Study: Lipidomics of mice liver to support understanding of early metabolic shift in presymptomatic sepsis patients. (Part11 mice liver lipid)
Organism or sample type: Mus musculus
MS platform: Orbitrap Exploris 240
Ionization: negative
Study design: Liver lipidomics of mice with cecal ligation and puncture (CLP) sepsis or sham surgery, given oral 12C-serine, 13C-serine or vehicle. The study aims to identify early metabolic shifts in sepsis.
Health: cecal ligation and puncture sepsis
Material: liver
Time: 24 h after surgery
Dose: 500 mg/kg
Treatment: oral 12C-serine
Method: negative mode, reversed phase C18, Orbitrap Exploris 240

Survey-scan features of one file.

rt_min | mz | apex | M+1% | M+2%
21.01 | 779.824 | 1.4e5 | - | -
21.01 | 708.828 | 1.4e5 | - | -
21.01 | 711.838 | 1.4e5 | - | -
21.01 | 575.863 | 1.3e5 | - | -
21.01 | 847.811 | 1.2e5 | - | -
21.01 | 980.778 | 1.2e5 | - | -
21.01 | 1074.762 | 1.2e5 | - | -
21.01 | 974.828 | 1.2e5 | - | -
21.01 | 916.797 | 1.1e5 | - | -
21.01 | 968.808 | 1.1e5 | - | -
21.01 | 402.885 | 1.0e5 | - | -
21.01 | 621.861 | 1.0e5 | - | -
21.01 | 964.800 | 9.9e4 | - | -
21.01 | 216.937 | 8.7e4 | - | -
21.01 | 988.791 | 7.9e4 | - | -
21.01 | 682.818 | 7.2e4 | - | -
21.01 | 843.819 | 6.5e4 | - | -
21.01 | 217.866 | 6.2e4 | - | -
21.02 | 343.995 | 2.7e5 | - | -
21.02 | 400.909 | 2.6e5 | - | -
21.02 | 371.901 | 2.5e5 | - | -
21.02 | 598.855 | 2.2e5 | - | -
21.02 | 798.809 | 2.1e5 | - | -
21.02 | 507.876 | 1.9e5 | - | -
21.02 | 844.801 | 1.8e5 | - | -
21.02 | 756.821 | 1.8e5 | - | -
21.02 | 1064.810 | 1.7e5 | - | -
21.02 | 1006.778 | 1.6e5 | - | -
21.02 | 1080.784 | 1.5e5 | - | -
21.02 | 824.808 | 1.3e5 | - | -
21.02 | 1048.764 | 1.3e5 | - | -
21.02 | 825.820 | 1.2e5 | - | -
21.02 | 1126.778 | 1.2e5 | - | -
21.02 | 775.831 | 1.1e5 | - | -
21.02 | 1042.815 | 1.1e5 | - | -
21.02 | 476.921 | 1.1e5 | - | -
21.02 | 1216.757 | 9.8e4 | - | -
21.02 | 1096.758 | 9.3e4 | - | -
21.02 | 227.494 | 8.9e4 | - | -
21.02 | 727.813 | 7.6e4 | - | -
21.02 | 1184.739 | 7.6e4 | - | -
21.02 | 1029.779 | 7.6e4 | - | -
21.02 | 682.884 | 6.7e4 | - | -
21.02 | 1206.734 | 6.5e4 | 110 | -
21.02 | 914.787 | 6.4e4 | - | -
21.03 | 802.816 | 2.7e5 | 33 | -
21.03 | 990.804 | 2.7e5 | - | -
21.03 | 730.822 | 2.6e5 | - | -
21.03 | 662.835 | 2.5e5 | - | -
21.03 | 1012.796 | 2.3e5 | - | -
21.03 | 1002.771 | 2.2e5 | 50 | -
21.03 | 203.074 | 2.2e5 | - | -
21.03 | 332.922 | 1.9e5 | - | -
21.03 | 938.790 | 1.7e5 | 48 | -
21.03 | 1132.797 | 1.7e5 | - | -
21.03 | 1058.792 | 1.6e5 | - | -
21.03 | 848.812 | 1.5e5 | - | -
21.03 | 764.848 | 1.3e5 | - | -
21.03 | 620.846 | 1.3e5 | - | -
21.03 | 892.796 | 1.3e5 | - | -
21.03 | 1018.751 | 1.3e5 | - | -
21.03 | 1116.755 | 1.2e5 | - | -
21.03 | 896.810 | 1.2e5 | - | -
21.03 | 1148.769 | 1.2e5 | - | -
21.03 | 960.784 | 1.1e5 | - | -
21.03 | 732.815 | 1.0e5 | - | -
21.03 | 900.823 | 8.6e4 | - | -
21.03 | 264.934 | 8.3e4 | - | -
21.03 | 954.768 | 7.9e4 | - | -
21.03 | 982.776 | 7.7e4 | - | -
21.03 | 1052.770 | 7.7e4 | - | -
21.03 | 829.828 | 7.6e4 | - | -
21.03 | 856.774 | 7.5e4 | - | -
21.03 | 478.922 | 6.8e4 | - | -
21.03 | 484.870 | 5.1e4 | - | -
21.04 | 228.964 | 1.7e5 | - | -
21.04 | 780.824 | 1.5e5 | - | -
21.04 | 950.762 | 1.4e5 | - | -
21.04 | 1138.746 | 1.4e5 | - | -
21.04 | 688.833 | 1.3e5 | - | -
21.04 | 530.867 | 1.3e5 | - | -
21.04 | 1070.759 | 1.3e5 | - | -
21.04 | 347.003 | 1.2e5 | - | -
21.04 | 996.760 | 1.2e5 | - | -
21.04 | 944.748 | 1.2e5 | - | -
21.04 | 832.835 | 1.1e5 | - | -
21.04 | 894.803 | 1.0e5 | - | -
21.04 | 544.908 | 9.0e4 | - | -
21.04 | 704.877 | 8.7e4 | - | -
21.04 | 750.804 | 8.6e4 | - | -
21.04 | 462.879 | 7.3e4 | - | -
21.05 | 526.868 | 2.5e5 | - | -
21.05 | 934.785 | 2.5e5 | - | -
21.05 | 594.855 | 2.1e5 | - | -
21.05 | 734.829 | 2.1e5 | - | -
21.05 | 666.841 | 1.9e5 | - | -
21.05 | 882.775 | 1.6e5 | - | -
21.05 | 776.816 | 1.5e5 | 41 | -
21.05 | 628.873 | 1.5e5 | - | -
21.05 | 912.789 | 1.5e5 | - | -
21.05 | 504.868 | 9.5e4 | - | -
21.05 | 1042.751 | 9.4e4 | - | -
21.05 | 984.787 | 9.1e4 | - | -
21.05 | 552.858 | 8.3e4 | - | -
21.05 | 886.781 | 7.1e4 | - | -
21.05 | 992.742 | 6.1e4 | - | -
21.05 | 233.930 | 5.8e4 | - | -
21.06 | 814.788 | 1.5e5 | - | -
21.06 | 746.801 | 1.4e5 | - | -
21.06 | 560.886 | 1.3e5 | - | -
21.06 | 572.857 | 1.3e5 | - | -
21.06 | 1064.746 | 1.3e5 | - | -
21.06 | 227.967 | 1.2e5 | - | -
21.06 | 1132.730 | 1.1e5 | - | -
21.06 | 876.764 | 9.8e4 | - | -
21.06 | 328.904 | 6.2e4 | - | -
21.08 | 390.892 | 2.3e5 | - | -
21.08 | 458.880 | 2.0e5 | - | -
21.08 | 928.774 | 1.9e5 | - | -
21.08 | 792.797 | 1.3e5 | - | -
21.08 | 696.861 | 1.3e5 | - | -
21.08 | 640.845 | 1.2e5 | - | -
21.08 | 712.837 | 1.1e5 | - | -
21.08 | 396.891 | 1.1e5 | - | -
21.08 | 610.827 | 9.9e4 | - | -
21.08 | 924.760 | 8.3e4 | - | -
21.08 | 940.740 | 6.3e4 | - | -
21.08 | 1012.735 | 6.0e4 | - | -
21.08 | 938.732 | 5.9e4 | - | -
21.09 | 860.783 | 1.4e5 | - | -
21.09 | 724.811 | 1.4e5 | - | -
21.09 | 678.814 | 1.2e5 | - | -
21.09 | 474.853 | 7.2e4 | - | -
21.09 | 838.791 | 7.0e4 | - | -
21.09 | 804.766 | 6.4e4 | - | -
21.09 | 740.785 | 6.2e4 | - | -
21.09 | 668.797 | 5.8e4 | - | -
21.09 | 736.782 | 5.2e4 | - | -
21.09 | 788.783 | 5.1e4 | - | -
21.10 | 656.825 | 1.6e5 | - | -
21.10 | 588.836 | 1.4e5 | - | -
21.10 | 922.757 | 8.7e4 | - | -
21.10 | 786.780 | 6.4e4 | - | -
21.10 | 488.829 | 6.3e4 | - | -
21.10 | 464.835 | 6.1e4 | - | -
21.10 | 300.910 | 5.1e4 | - | -
21.10 | 717.794 | 4.9e4 | - | -
21.11 | 672.799 | 7.5e4 | - | -
21.11 | 436.883 | 7.2e4 | - | -
21.11 | 770.802 | 6.8e4 | - | -
21.11 | 206.942 | 6.5e4 | - | -
21.11 | 604.810 | 6.0e4 | - | -
21.12 | 328.861 | 6.8e4 | - | -
21.12 | 532.823 | 6.4e4 | - | -
21.12 | 662.780 | 5.6e4 | - | -
21.13 | 644.850 | 1.3e5 | - | -
21.13 | 232.922 | 6.7e4 | - | -
21.13 | 782.773 | 5.7e4 | - | -
21.13 | 980.719 | 5.2e4 | - | -
21.14 | 452.862 | 1.2e5 | - | -
21.14 | 384.875 | 1.2e5 | - | -
21.14 | 520.850 | 1.1e5 | - | -
21.14 | 201.941 | 7.4e4 | - | -
21.14 | 526.806 | 5.0e4 | - | -
21.15 | 576.863 | 1.4e5 | - | -
21.15 | 492.898 | 1.3e5 | 23 | -
21.15 | 260.873 | 8.1e4 | - | -
21.17 | 718.793 | 7.4e4 | - | -
21.17 | 702.816 | 7.2e4 | - | -
21.17 | 634.828 | 6.9e4 | - | -
21.18 | 204.957 | 1.5e5 | - | -
21.18 | 650.807 | 7.8e4 | - | -
21.18 | 430.867 | 7.2e4 | - | -
21.19 | 272.959 | 1.7e5 | - | -
21.20 | 222.878 | 7.6e4 | - | -
21.20 | 205.988 | 7.5e4 | - | -
21.20 | 566.842 | 7.4e4 | - | -
21.20 | 212.911 | 4.9e4 | - | -
21.22 | 424.911 | 1.3e5 | 22 | 19
21.23 | 622.857 | 7.2e4 | - | -
21.23 | 498.853 | 5.9e4 | - | -
21.23 | 274.957 | 4.9e4 | - | -
21.25 | 690.843 | 5.7e4 | - | -
21.25 | 242.898 | 5.6e4 | - | -
21.26 | 217.866 | 2.5e5 | - | -
21.26 | 229.921 | 1.9e5 | - | -
21.26 | 231.917 | 1.4e5 | - | -
21.26 | 227.894 | 1.2e5 | - | -
21.26 | 252.927 | 1.1e5 | - | -
21.26 | 241.946 | 9.8e4 | - | -
21.26 | 352.853 | 7.7e4 | - | -
21.27 | 582.820 | 9.5e4 | - | -
21.27 | 273.960 | 5.5e4 | - | -
21.29 | 774.808 | 5.0e4 | - | -
21.30 | 554.869 | 1.1e5 | 31 | -
21.32 | 316.887 | 1.2e5 | - | -
21.41 | 712.777 | 8.4e4 | - | -
21.48 | 294.893 | 5.3e4 | - | -
21.50 | 424.850 | 5.3e4 | - | -
21.55 | 644.730 | 5.9e4 | - | -
